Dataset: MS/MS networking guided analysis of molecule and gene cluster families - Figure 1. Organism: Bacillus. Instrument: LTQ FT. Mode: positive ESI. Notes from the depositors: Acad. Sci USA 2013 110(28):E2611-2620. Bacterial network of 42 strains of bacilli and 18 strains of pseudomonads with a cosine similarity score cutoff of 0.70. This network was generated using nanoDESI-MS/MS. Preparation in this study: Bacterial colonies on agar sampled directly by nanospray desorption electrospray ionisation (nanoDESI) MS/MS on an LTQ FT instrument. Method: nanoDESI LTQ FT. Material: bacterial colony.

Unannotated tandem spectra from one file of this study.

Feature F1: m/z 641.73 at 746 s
298.2898: 21 | 299.2392: 43 | 413.4371: 16 | 455.1679: 17 | 460.9121: 38 | 462.2104: 21 | 467.2558: 20 | 494.2456: 40 | 504.9037: 17 | 521.3364: 31 | 523.3207: 18 | 524.2408: 29 | 525.3550: 32 | 526.3827: 20 | 527.4131: 18 | 551.5612: 29 | 567.4518: 18 | 578.4013: 17 | 594.9297: 28 | 596.2102: 28 | 597.2684: 24 | 598.3911: 21 | 604.6909: 29 | 610.2720: 17 | 622.2629: 61 | 623.3005: 94 | 624.3350: 100 | 631.8689: 25

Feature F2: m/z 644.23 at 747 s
301.3221: 20 | 302.2192: 24 | 365.4128: 24 | 448.2987: 24 | 455.2769: 36 | 463.1992: 24 | 464.1902: 29 | 465.1977: 21 | 481.2003: 21 | 482.4055: 18 | 483.2941: 24 | 497.1126: 46 | 498.2135: 19 | 513.3967: 23 | 524.2634: 23 | 527.3558: 39 | 528.3011: 22 | 555.2936: 18 | 557.5123: 22 | 583.3207: 30 | 584.0721: 22 | 598.0405: 29 | 599.2427: 43 | 600.2177: 31 | 625.4293: 100 | 626.4210: 71 | 627.2438: 55 | 634.4053: 29

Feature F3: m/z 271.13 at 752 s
136.1793: 6 | 165.1223: 7 | 182.1514: 100 | 200.1861: 62 | 201.0901: 4 | 207.1780: 3 | 210.1606: 6 | 211.1956: 35 | 212.1834: 6 | 225.0412: 20 | 227.1092: 53 | 228.2255: 3 | 252.2310: 5 | 253.2109: 46 | 254.2788: 15 | 255.2501: 3

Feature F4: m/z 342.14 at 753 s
144.0982: 9 | 156.1262: 12 | 162.0665: 68 | 180.1914: 79 | 209.1624: 4 | 213.2404: 4 | 222.0977: 5 | 226.1505: 3 | 227.1888: 3 | 228.0602: 3 | 251.2609: 3 | 253.2418: 3 | 257.1832: 3 | 272.2747: 4 | 273.2461: 3 | 274.1511: 4 | 282.1768: 6 | 283.1953: 4 | 284.2869: 10 | 288.2427: 3 | 296.0132: 4 | 297.2415: 5 | 306.1071: 21 | 312.2178: 3 | 323.2777: 18 | 324.1567: 100 | 325.2514: 8 | 326.2684: 13

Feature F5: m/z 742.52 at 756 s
399.1374: 27 | 400.2132: 24 | 463.1910: 29 | 527.0083: 45 | 548.3139: 20 | 561.8629: 19 | 576.6497: 20 | 581.3984: 29 | 594.3135: 20 | 604.4819: 20 | 612.2966: 22 | 613.5280: 37 | 614.4087: 30 | 617.9655: 20 | 620.1945: 21 | 621.1837: 33 | 624.3188: 27 | 626.3361: 20 | 627.2604: 23 | 652.2839: 24 | 667.4750: 41 | 681.7422: 23 | 696.1189: 28 | 697.2536: 33 | 698.4503: 19 | 723.4492: 59 | 724.3868: 100 | 725.3845: 43

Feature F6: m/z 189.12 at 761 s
112.1218: 69 | 126.1284: 55 | 129.0899: 85 | 130.1211: 19 | 143.1831: 30 | 144.0901: 2 | 153.1437: 5 | 154.1700: 16 | 171.2102: 100 | 172.1679: 69

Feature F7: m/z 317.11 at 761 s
168.9958: 18 | 180.1324: 32 | 184.2350: 16 | 196.1448: 42 | 197.1430: 9 | 199.1546: 12 | 200.1177: 14 | 202.1828: 13 | 203.1720: 11 | 226.1430: 12 | 227.1392: 13 | 228.0970: 39 | 229.0992: 28 | 236.1360: 11 | 248.1659: 12 | 249.0997: 23 | 256.1953: 8 | 257.2839: 12 | 259.1937: 11 | 271.1807: 10 | 272.0836: 83 | 273.0161: 77 | 280.2530: 21 | 281.1242: 14 | 298.2009: 89 | 299.2144: 100 | 300.3020: 21 | 307.9392: 11

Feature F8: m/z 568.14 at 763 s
224.0518: 15 | 225.0310: 26 | 226.1201: 100 | 365.2449: 7 | 387.0994: 30 | 388.0877: 13 | 388.8859: 7 | 406.2711: 6 | 421.1308: 8 | 437.2428: 7 | 439.2331: 10 | 447.0836: 7 | 450.1675: 21 | 451.4065: 7 | 452.2810: 6 | 453.3505: 6 | 476.9077: 8 | 478.0739: 6 | 483.0883: 6 | 499.1385: 8 | 506.0733: 6 | 507.1141: 6 | 521.0153: 6 | 523.3506: 12 | 549.3013: 31 | 550.2496: 27 | 551.2744: 12 | 559.8466: 6

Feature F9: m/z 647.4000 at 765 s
304.1233: 45 | 305.1214: 100 | 306.0268: 22 | 362.0176: 21 | 364.6595: 25 | 421.8999: 40 | 436.3062: 18 | 452.9433: 28 | 458.4457: 21 | 467.2082: 57 | 468.1649: 23 | 482.1891: 19 | 498.2548: 24 | 500.2114: 42 | 501.1329: 26 | 527.8937: 45 | 529.6179: 25 | 530.2831: 32 | 563.0134: 24 | 573.5977: 27 | 600.4270: 23 | 602.1982: 24 | 603.2378: 24 | 612.4468: 19 | 618.8102: 20 | 628.3264: 73 | 629.3137: 80 | 630.3477: 63

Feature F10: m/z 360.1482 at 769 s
156.0705: 13 | 197.2419: 11 | 207.1909: 7 | 213.2115: 8 | 214.0591: 27 | 226.1059: 11 | 228.1547: 7 | 229.2182: 8 | 230.1023: 6 | 242.2360: 8 | 244.2032: 21 | 245.7418: 17 | 247.1794: 6 | 261.2918: 6 | 263.3038: 5 | 269.2331: 6 | 271.2151: 15 | 299.3165: 20 | 300.3118: 10 | 313.3629: 9 | 315.2783: 13 | 317.1558: 8 | 325.2327: 9 | 329.0519: 6 | 341.2543: 100 | 342.2444: 56 | 343.2347: 28 | 344.2875: 11

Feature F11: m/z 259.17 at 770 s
122.9763: 6 | 140.0570: 100 | 141.1527: 100 | 142.0594: 8 | 144.1806: 4 | 154.1195: 4 | 171.1539: 5 | 190.9893: 7 | 195.2151: 2 | 197.2383: 2 | 198.2088: 2 | 199.1564: 7 | 213.2352: 8 | 214.1635: 13 | 215.1167: 5 | 222.2108: 5 | 223.2125: 3 | 240.1826: 29 | 241.1606: 29 | 242.1504: 9

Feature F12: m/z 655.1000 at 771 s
312.0942: 55 | 313.0707: 22 | 460.1310: 19 | 467.2030: 18 | 474.2812: 27 | 475.2632: 43 | 476.3162: 23 | 481.3621: 19 | 489.2202: 21 | 507.0348: 40 | 508.0928: 35 | 509.1684: 23 | 527.3314: 39 | 537.2742: 27 | 541.5436: 21 | 542.4961: 36 | 543.3173: 20 | 565.0151: 26 | 570.1320: 41 | 571.2031: 22 | 594.3124: 23 | 608.3243: 29 | 609.1775: 23 | 610.2916: 37 | 612.3870: 19 | 636.2241: 83 | 637.2291: 100 | 638.2292: 48

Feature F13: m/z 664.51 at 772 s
321.1466: 93 | 322.1266: 71 | 323.1974: 27 | 365.3033: 26 | 378.1836: 30 | 469.2034: 35 | 483.4548: 26 | 484.2656: 38 | 485.2048: 46 | 501.2974: 33 | 503.3864: 29 | 517.0936: 33 | 518.1450: 27 | 519.2017: 28 | 527.3027: 70 | 528.3524: 27 | 535.3901: 25 | 543.2461: 29 | 547.1729: 32 | 572.9997: 30 | 579.3569: 32 | 580.3344: 33 | 617.5274: 27 | 618.2617: 31 | 619.2771: 42 | 645.3026: 85 | 646.2610: 100 | 647.3512: 73

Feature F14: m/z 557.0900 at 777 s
212.8800: 35 | 214.0422: 38 | 215.0494: 19 | 365.2046: 24 | 376.1729: 44 | 377.1263: 69 | 378.2097: 35 | 391.2195: 22 | 392.2537: 19 | 409.1739: 29 | 410.1304: 46 | 436.1383: 49 | 437.1618: 32 | 439.2241: 28 | 440.3457: 26 | 467.1682: 21 | 472.0947: 19 | 496.1232: 52 | 499.3975: 42 | 509.9309: 30 | 511.0851: 35 | 512.1611: 21 | 538.3098: 79 | 539.3097: 100 | 540.2900: 58 | 546.6989: 67 | 547.5376: 34 | 548.5594: 21

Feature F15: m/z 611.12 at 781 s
223.0285: 10 | 268.0818: 17 | 269.1183: 20 | 402.9613: 10 | 431.1833: 17 | 442.3797: 8 | 445.1848: 19 | 463.3041: 10 | 464.2690: 9 | 475.4373: 10 | 476.3003: 10 | 490.0553: 9 | 491.1462: 8 | 493.2522: 8 | 494.3578: 10 | 495.2713: 10 | 505.1322: 21 | 526.7274: 19 | 527.3578: 44 | 543.1758: 58 | 551.3379: 9 | 564.4788: 19 | 565.0907: 100 | 566.2820: 13 | 567.3997: 25 | 592.3459: 44 | 593.3440: 47 | 594.4921: 18

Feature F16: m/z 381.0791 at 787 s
202.1770: 100 | 250.1397: 3 | 296.6818: 5 | 320.2831: 2 | 335.2899: 3 | 345.1887: 2 | 359.7826: 2 | 362.2201: 13 | 363.2135: 12 | 364.3048: 8

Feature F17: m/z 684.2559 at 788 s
341.2575: 43 | 342.1320: 55 | 456.2455: 18 | 487.7667: 18 | 488.4716: 16 | 503.2184: 16 | 504.0928: 36 | 505.0888: 23 | 515.2702: 31 | 527.3284: 36 | 536.1794: 22 | 537.0421: 34 | 566.4527: 39 | 567.3483: 17 | 593.0610: 20 | 594.1228: 18 | 598.7961: 27 | 599.9869: 23 | 609.5066: 21 | 623.0751: 18 | 637.0578: 35 | 638.1611: 28 | 639.2054: 38 | 640.1650: 19 | 647.3834: 25 | 665.3179: 100 | 666.3096: 95 | 667.3676: 59

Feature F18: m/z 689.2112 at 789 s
347.1690: 24 | 365.1761: 17 | 467.2354: 8 | 509.2199: 35 | 510.1788: 6 | 527.2385: 100 | 528.2033: 16 | 569.2186: 6 | 570.3586: 3 | 599.2568: 2 | 629.2965: 49 | 630.3679: 12 | 671.3573: 17 | 672.3538: 7

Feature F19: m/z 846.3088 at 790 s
499.1378: 12 | 503.2420: 18 | 523.2050: 15 | 632.9028: 15 | 641.1972: 11 | 643.4607: 13 | 657.1446: 13 | 672.5067: 21 | 689.3066: 22 | 705.2815: 12 | 712.9523: 12 | 718.4275: 11 | 725.2820: 13 | 728.3129: 13 | 729.9459: 13 | 771.4457: 11 | 775.0773: 17 | 800.0356: 13 | 801.4020: 24 | 802.5032: 19 | 803.5824: 24 | 809.3179: 19 | 810.4017: 14 | 827.4127: 75 | 828.3484: 100 | 829.4008: 20 | 834.6753: 19 | 835.6177: 13

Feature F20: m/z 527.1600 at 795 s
185.1066: 2 | 203.1664: 5 | 305.1675: 8 | 347.1189: 85 | 348.1713: 15 | 365.1667: 100 | 366.3115: 11 | 381.1714: 2 | 407.1466: 9 | 408.2518: 3 | 437.1985: 6 | 466.0886: 3 | 467.1767: 63 | 468.1811: 13 | 508.5075: 6 | 509.1860: 44 | 510.2112: 12

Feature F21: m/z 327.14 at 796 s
118.1237: 12 | 140.1041: 63 | 156.0547: 38 | 157.1323: 24 | 158.0647: 14 | 166.1477: 9 | 180.1248: 81 | 197.1537: 9 | 211.1174: 25 | 213.1749: 17 | 226.2177: 26 | 237.1545: 9 | 238.2020: 16 | 242.1401: 16 | 258.1265: 18 | 259.0629: 11 | 264.2187: 10 | 266.1991: 11 | 267.1462: 18 | 281.1811: 28 | 282.1136: 34 | 283.2115: 17 | 284.2181: 12 | 308.2026: 100 | 309.2354: 70 | 310.2570: 36 | 317.1318: 10 | 318.1844: 24

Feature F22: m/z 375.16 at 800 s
118.1167: 26 | 213.2159: 18 | 218.1733: 10 | 228.2678: 14 | 229.2149: 13 | 230.2044: 11 | 244.2273: 9 | 246.2675: 37 | 247.1433: 10 | 257.2922: 11 | 258.2137: 41 | 260.1698: 11 | 261.1274: 10 | 285.3088: 23 | 286.1619: 16 | 314.2437: 25 | 316.3907: 10 | 328.1619: 11 | 329.2206: 9 | 330.1247: 27 | 332.2213: 9 | 339.2306: 15 | 340.2440: 10 | 356.2143: 86 | 357.2521: 100 | 358.2766: 35 | 359.1722: 13 | 368.0821: 11

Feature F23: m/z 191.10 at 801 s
122.9118: 9 | 128.0663: 8 | 129.1238: 5 | 130.1473: 9 | 131.0432: 2 | 144.1671: 5 | 155.1239: 5 | 172.1385: 29 | 173.1145: 100 | 174.1925: 23 | 181.2235: 19

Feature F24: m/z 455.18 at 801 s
162.1187: 7 | 180.1576: 10 | 186.1073: 4 | 188.1675: 15 | 276.2832: 40 | 280.2595: 7 | 287.1438: 11 | 294.0883: 9 | 308.3577: 3 | 309.2985: 5 | 325.3373: 3 | 326.2748: 4 | 335.1468: 14 | 337.2317: 12 | 338.2650: 4 | 341.2300: 3 | 347.1679: 100 | 365.1755: 12 | 366.2744: 4 | 372.0196: 5 | 393.9361: 5 | 395.1257: 9 | 410.2055: 3 | 411.3873: 3 | 420.3438: 3 | 437.2119: 67 | 438.2563: 16 | 446.1257: 5

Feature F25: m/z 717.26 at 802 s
508.8220: 47 | 515.2798: 36 | 527.2457: 82 | 536.1462: 60 | 537.2360: 56 | 538.3335: 58 | 551.6497: 52 | 552.4167: 48 | 554.0132: 36 | 569.0299: 86 | 570.8673: 39 | 579.0953: 57 | 597.2783: 66 | 599.4266: 47 | 613.0292: 41 | 625.9373: 36 | 670.4470: 43 | 672.2067: 51 | 679.6509: 55 | 682.3649: 39 | 686.9120: 37 | 692.3281: 38 | 694.6490: 48 | 697.4041: 37 | 698.4010: 100 | 699.3292: 62 | 700.2839: 98 | 707.8665: 48

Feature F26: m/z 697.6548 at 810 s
354.1415: 17 | 429.1378: 20 | 486.7323: 21 | 500.9571: 12 | 517.2430: 16 | 525.9265: 20 | 527.3088: 100 | 528.3953: 13 | 534.2820: 17 | 577.0732: 17 | 591.5709: 11 | 596.9424: 12 | 602.5436: 17 | 615.2795: 14 | 636.4117: 12 | 639.8608: 16 | 643.4470: 13 | 650.2802: 11 | 651.1319: 21 | 651.8218: 16 | 653.6501: 14 | 660.2410: 16 | 662.3813: 15 | 678.3921: 30 | 679.3331: 34 | 680.5071: 60 | 681.5792: 14 | 687.6851: 13

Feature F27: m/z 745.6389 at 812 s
222.9402: 5 | 240.1832: 10 | 403.1027: 29 | 418.0080: 5 | 430.1763: 6 | 527.2777: 100 | 528.3455: 27 | 550.3755: 6 | 565.2992: 16 | 576.8458: 5 | 582.5767: 16 | 583.4783: 8 | 599.2426: 7 | 615.5228: 6 | 624.4862: 10 | 625.2675: 12 | 629.1946: 7 | 655.3054: 6 | 685.0781: 7 | 686.5446: 6 | 699.3514: 6 | 701.3682: 6 | 702.4691: 10 | 708.1620: 7 | 709.4031: 6 | 726.4797: 35 | 727.4205: 26 | 728.2959: 10

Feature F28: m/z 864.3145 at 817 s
359.4086: 32 | 521.2809: 46 | 522.2526: 54 | 569.4026: 22 | 581.2490: 22 | 611.4111: 25 | 629.1490: 27 | 633.5267: 22 | 634.5202: 25 | 647.4661: 40 | 701.3422: 32 | 703.0793: 29 | 705.1211: 25 | 716.4286: 30 | 718.3235: 25 | 727.4639: 39 | 733.0717: 21 | 744.6781: 21 | 746.0413: 37 | 747.5424: 23 | 749.8560: 27 | 753.7238: 22 | 781.4625: 22 | 784.5093: 98 | 809.1061: 25 | 820.3405: 21 | 845.3156: 100 | 846.2980: 59

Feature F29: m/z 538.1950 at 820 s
180.2033: 19 | 195.2285: 15 | 196.1854: 50 | 281.1433: 21 | 283.2083: 16 | 342.1561: 33 | 357.1324: 22 | 358.1787: 22 | 359.1946: 15 | 365.3238: 27 | 375.1888: 15 | 390.1807: 22 | 391.2151: 22 | 417.1440: 15 | 418.2765: 23 | 424.3512: 16 | 447.0315: 31 | 447.8120: 31 | 477.2501: 23 | 478.0589: 21 | 483.2505: 14 | 502.4341: 18 | 519.1548: 97 | 520.1454: 100 | 521.1086: 67 | 528.0361: 23 | 528.9857: 31 | 536.5070: 28

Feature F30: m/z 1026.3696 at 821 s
522.0712: 41 | 535.7262: 28 | 557.3494: 27 | 580.9393: 29 | 616.6966: 68 | 617.4952: 27 | 683.3486: 50 | 689.2845: 28 | 703.6745: 48 | 729.1809: 34 | 744.6046: 28 | 772.0546: 33 | 773.6892: 68 | 779.3202: 53 | 816.3445: 55 | 855.4255: 83 | 894.7671: 35 | 905.8999: 100 | 906.5095: 31 | 935.3579: 55 | 944.6635: 34 | 952.0688: 31 | 972.2498: 48 | 981.4513: 63 | 1006.7965: 78 | 1007.5417: 54 | 1008.6010: 97 | 1009.4631: 55

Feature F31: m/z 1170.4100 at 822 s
487.0035: 49 | 648.6274: 11 | 665.0707: 12 | 683.7458: 14 | 733.4057: 12 | 851.4490: 22 | 856.2937: 15 | 884.3160: 11 | 896.6997: 20 | 920.7231: 16 | 975.5337: 15 | 990.0267: 38 | 991.1600: 17 | 998.0359: 54 | 1018.4487: 12 | 1026.8486: 18 | 1044.1339: 12 | 1072.2831: 35 | 1103.0206: 46 | 1106.6569: 13 | 1115.3309: 48 | 1122.0911: 65 | 1123.4346: 13 | 1125.8199: 47 | 1139.4003: 15 | 1142.7769: 18 | 1153.8730: 100 | 1155.6041: 40

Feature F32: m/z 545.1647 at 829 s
363.9771: 3 | 365.1263: 100 | 366.2013: 14 | 376.0757: 2 | 383.2032: 3 | 392.1810: 2 | 397.4211: 6 | 398.3060: 6 | 399.2033: 3 | 424.2101: 3 | 425.1854: 6 | 426.1764: 2 | 437.3437: 3 | 454.2193: 4 | 455.0548: 7 | 456.0899: 4 | 457.2969: 4 | 484.2245: 4 | 484.9729: 3 | 498.0601: 2 | 499.1352: 7 | 509.4816: 3 | 526.3176: 16 | 527.3540: 14 | 528.3187: 5 | 535.2765: 7 | 536.3441: 3 | 537.5862: 3

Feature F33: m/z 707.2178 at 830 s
362.3062: 17 | 363.2357: 15 | 364.3170: 14 | 365.2914: 18 | 453.2045: 21 | 498.0703: 17 | 524.9807: 46 | 534.4282: 18 | 536.1417: 14 | 543.2238: 100 | 555.4459: 15 | 557.3492: 20 | 574.3752: 14 | 585.0142: 25 | 590.7143: 25 | 614.8119: 25 | 621.1671: 16 | 644.3967: 16 | 645.1333: 34 | 647.1863: 14 | 658.6861: 22 | 660.3412: 21 | 661.2996: 21 | 668.3931: 20 | 686.2004: 70 | 687.3226: 98 | 688.4429: 30 | 694.6440: 14

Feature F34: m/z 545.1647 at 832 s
307.1735: 12 | 347.1423: 27 | 362.1677: 12 | 363.1808: 25 | 364.2721: 26 | 377.1182: 13 | 380.1984: 17 | 381.2283: 37 | 396.2519: 16 | 413.4216: 12 | 422.2496: 13 | 443.4916: 12 | 452.1115: 14 | 458.1618: 12 | 465.8478: 11 | 481.1917: 17 | 482.1541: 19 | 496.2455: 19 | 497.1473: 21 | 498.2688: 17 | 507.2256: 11 | 508.2721: 11 | 524.1879: 100 | 525.3094: 94 | 526.3894: 50 | 533.1254: 20 | 541.6496: 35 | 542.7694: 12

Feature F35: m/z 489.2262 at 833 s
293.1259: 19 | 308.0641: 16 | 309.1006: 28 | 326.0585: 25 | 327.1395: 33 | 342.3204: 56 | 343.0239: 15 | 371.3186: 28 | 372.3188: 24 | 373.2473: 24 | 398.0029: 14 | 399.2044: 34 | 400.1508: 19 | 401.1074: 23 | 419.9089: 16 | 421.1433: 32 | 428.0191: 21 | 431.4982: 16 | 442.1631: 23 | 443.1990: 21 | 444.1591: 20 | 452.2222: 24 | 470.2350: 100 | 471.3151: 91 | 472.3330: 47 | 479.2928: 36 | 480.1060: 29 | 481.0237: 24

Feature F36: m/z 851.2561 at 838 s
347.1872: 7 | 365.2298: 3 | 467.2938: 4 | 509.2063: 30 | 510.2703: 5 | 527.1793: 27 | 528.2263: 5 | 629.3394: 10 | 630.3052: 3 | 671.3162: 36 | 672.3950: 10 | 689.2937: 100 | 690.3190: 25 | 731.3260: 8 | 791.2904: 53 | 792.3934: 14 | 833.3049: 13 | 834.3228: 4

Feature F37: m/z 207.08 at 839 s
83.9900: 3 | 118.1062: 2 | 123.0786: 30 | 137.1611: 3 | 147.0222: 12 | 158.2071: 2 | 162.0694: 13 | 162.9185: 24 | 164.1967: 3 | 166.0004: 5 | 170.1819: 3 | 177.1768: 3 | 178.1685: 4 | 179.0695: 7 | 184.2039: 6 | 186.0250: 4 | 186.8628: 2 | 188.1668: 35 | 189.1538: 100 | 190.1673: 29

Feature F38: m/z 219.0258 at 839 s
148.1914: 3 | 173.1163: 5 | 174.1852: 3 | 175.1506: 21 | 176.0937: 3 | 184.0470: 2 | 200.1071: 100 | 201.2083: 24

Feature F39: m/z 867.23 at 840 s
524.1519: 8 | 525.1879: 18 | 543.2567: 7 | 620.8638: 5 | 637.8735: 5 | 651.6304: 10 | 671.3322: 9 | 687.1421: 35 | 688.1854: 6 | 702.2177: 9 | 705.2972: 100 | 706.2537: 31 | 719.0112: 10 | 720.2013: 7 | 733.3231: 5 | 747.7023: 5 | 749.5690: 6 | 752.2120: 6 | 782.9834: 13 | 806.6521: 13 | 807.3549: 67 | 808.3243: 22 | 819.8967: 6 | 820.8486: 7 | 847.7412: 15 | 848.6163: 32 | 849.6075: 26 | 850.4253: 12

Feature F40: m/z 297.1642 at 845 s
136.1557: 16 | 140.0989: 28 | 156.1234: 9 | 162.0755: 87 | 163.1208: 9 | 164.1375: 60 | 196.1785: 9 | 206.2426: 6 | 208.1855: 42 | 226.2271: 43 | 228.0565: 6 | 228.9906: 7 | 230.0020: 45 | 235.1923: 9 | 236.2545: 10 | 237.0718: 6 | 238.0913: 8 | 251.1895: 8 | 252.2373: 17 | 253.1889: 14 | 260.2272: 12 | 261.2337: 19 | 278.1658: 46 | 279.1748: 100 | 280.1646: 37 | 281.1911: 7 | 288.2503: 9 | 288.8983: 10

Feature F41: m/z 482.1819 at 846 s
140.1569: 100 | 256.1091: 6 | 301.3010: 10 | 302.1520: 14 | 303.1794: 15 | 319.1666: 29 | 320.2181: 15 | 321.0226: 8 | 335.1575: 8 | 336.2388: 6 | 365.2482: 8 | 366.2757: 6 | 391.3420: 8 | 392.2262: 8 | 398.0872: 9 | 414.1058: 7 | 421.1642: 10 | 423.1434: 11 | 435.2071: 6 | 436.1589: 10 | 437.2627: 7 | 438.2014: 12 | 445.2947: 6 | 447.2392: 6 | 463.2000: 52 | 464.2672: 45 | 465.3477: 21 | 472.0469: 8

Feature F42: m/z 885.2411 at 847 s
380.3063: 9 | 398.9760: 8 | 542.0891: 42 | 543.2023: 100 | 560.0691: 9 | 638.3013: 7 | 673.2453: 8 | 683.2324: 8 | 689.3065: 44 | 690.2394: 7 | 732.2563: 8 | 737.3358: 11 | 738.3492: 15 | 755.2926: 9 | 756.2356: 15 | 764.3474: 10 | 768.2125: 7 | 777.3866: 7 | 794.3379: 17 | 796.4816: 8 | 799.6923: 7 | 801.9768: 13 | 813.2590: 7 | 839.2683: 7 | 856.9774: 9 | 865.6906: 15 | 866.4795: 12 | 868.2539: 21

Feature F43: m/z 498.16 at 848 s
317.2893: 31 | 318.1510: 40 | 319.2820: 15 | 350.1473: 13 | 351.1364: 43 | 352.1714: 13 | 365.2287: 20 | 366.2493: 15 | 369.2957: 17 | 378.2971: 15 | 381.1772: 16 | 382.2463: 14 | 383.2501: 13 | 387.2775: 20 | 408.3508: 18 | 413.3824: 16 | 414.2447: 24 | 430.0951: 13 | 436.8087: 22 | 437.9530: 30 | 452.0809: 18 | 453.2566: 21 | 463.2583: 15 | 479.2792: 99 | 480.3636: 100 | 481.2849: 53 | 488.3667: 26 | 489.2826: 26

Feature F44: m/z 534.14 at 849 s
174.0171: 8 | 191.1987: 25 | 192.1712: 100 | 267.1579: 2 | 354.2681: 6 | 355.2647: 6 | 362.1271: 5 | 365.2296: 26 | 386.2288: 4 | 387.3226: 5 | 397.4521: 2 | 403.2240: 2 | 414.1371: 5 | 416.2262: 7 | 417.2424: 4 | 419.3566: 3 | 437.4463: 2 | 443.2482: 6 | 449.1273: 3 | 450.0060: 3 | 466.0305: 3 | 473.1163: 2 | 474.0986: 3 | 486.8418: 8 | 487.9990: 6 | 515.2222: 12 | 516.1850: 12 | 517.3618: 5

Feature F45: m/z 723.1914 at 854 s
380.1721: 37 | 381.1304: 17 | 398.3108: 13 | 441.1359: 13 | 494.2669: 13 | 527.1945: 35 | 535.5104: 12 | 542.2842: 15 | 560.2437: 45 | 575.2035: 34 | 576.3311: 29 | 595.1807: 14 | 602.0770: 13 | 609.2751: 14 | 632.0201: 13 | 633.2119: 16 | 635.1948: 16 | 638.0682: 36 | 639.1307: 14 | 653.9363: 14 | 661.9879: 12 | 676.0665: 20 | 677.0604: 22 | 678.5017: 30 | 679.3869: 16 | 704.2875: 100 | 705.2905: 68 | 706.2301: 17

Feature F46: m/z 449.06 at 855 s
156.1264: 2 | 163.0724: 4 | 223.0297: 67 | 241.0621: 2 | 246.1370: 3 | 262.0155: 2 | 269.2334: 3 | 283.0547: 3 | 288.2121: 2 | 301.2897: 3 | 329.1787: 4 | 330.3417: 2 | 331.2650: 3 | 343.1404: 3 | 365.2108: 8 | 381.1213: 50 | 402.9560: 100 | 404.1850: 2 | 413.2882: 2 | 430.1829: 12 | 431.2085: 13 | 432.2297: 5

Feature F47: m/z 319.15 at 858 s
147.1406: 15 | 157.1394: 7 | 174.1405: 9 | 184.1921: 20 | 202.1144: 6 | 204.1785: 63 | 205.1714: 8 | 228.1124: 8 | 229.2166: 14 | 230.1353: 11 | 231.1913: 10 | 235.2164: 6 | 247.1947: 6 | 250.1356: 7 | 251.0850: 12 | 259.1754: 12 | 260.2086: 10 | 261.2006: 34 | 272.1268: 9 | 273.1548: 17 | 274.2906: 33 | 275.2197: 9 | 282.2090: 10 | 283.1990: 11 | 300.1601: 60 | 301.1746: 100 | 302.2383: 30 | 303.2997: 26

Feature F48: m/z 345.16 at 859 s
140.1593: 7 | 156.1311: 7 | 158.1710: 22 | 165.1693: 13 | 180.1841: 20 | 196.9814: 16 | 228.1552: 100 | 229.1422: 12 | 230.0440: 10 | 245.2050: 10 | 246.1900: 18 | 255.1851: 40 | 257.2313: 12 | 262.1258: 14 | 264.1295: 58 | 264.7629: 11 | 277.1148: 12 | 283.2446: 13 | 284.1592: 10 | 285.1357: 19 | 286.2311: 8 | 301.1498: 12 | 315.2602: 30 | 326.2256: 47 | 327.2338: 89 | 328.2220: 35 | 336.2171: 77 | 336.8221: 11

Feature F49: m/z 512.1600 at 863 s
305.1180: 3 | 331.2639: 3 | 332.1721: 6 | 333.2090: 2 | 347.1999: 3 | 349.2239: 3 | 364.3065: 12 | 365.1765: 100 | 366.2654: 5 | 374.0399: 10 | 383.2402: 2 | 392.1233: 40 | 398.3986: 2 | 422.2039: 3 | 427.1068: 3 | 428.1490: 2 | 451.4465: 4 | 452.1636: 16 | 466.1049: 3 | 467.2279: 3 | 468.2584: 4 | 475.3244: 2 | 476.3919: 2 | 493.2448: 9 | 494.2313: 13 | 495.2511: 7 | 501.7680: 2 | 510.6579: 6

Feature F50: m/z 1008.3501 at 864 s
325.1202: 100 | 486.6848: 60 | 503.1737: 9 | 628.4478: 12 | 648.4147: 20 | 664.6436: 12 | 665.2726: 30 | 666.1680: 11 | 689.2294: 15 | 690.3838: 14 | 769.1851: 10 | 840.9314: 9 | 843.1094: 10 | 860.0593: 15 | 873.1316: 9 | 889.2568: 20 | 917.3566: 16 | 918.4542: 9 | 923.1653: 12 | 934.8108: 12 | 944.6152: 9 | 945.5228: 10 | 961.2527: 23 | 962.6471: 17 | 985.0994: 9 | 989.2853: 14 | 990.2406: 24 | 991.3835: 14

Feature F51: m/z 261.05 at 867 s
125.0449: 3 | 129.0934: 9 | 140.1452: 6 | 147.0671: 5 | 148.0834: 3 | 173.1640: 100 | 189.1817: 3 | 190.0639: 4 | 190.9309: 3 | 191.9312: 4 | 193.0901: 5 | 199.2538: 5 | 200.2161: 3 | 201.2054: 4 | 224.2354: 4 | 226.2182: 3 | 227.1010: 3 | 242.1772: 33 | 243.1744: 45 | 244.1860: 71 | 245.2868: 3
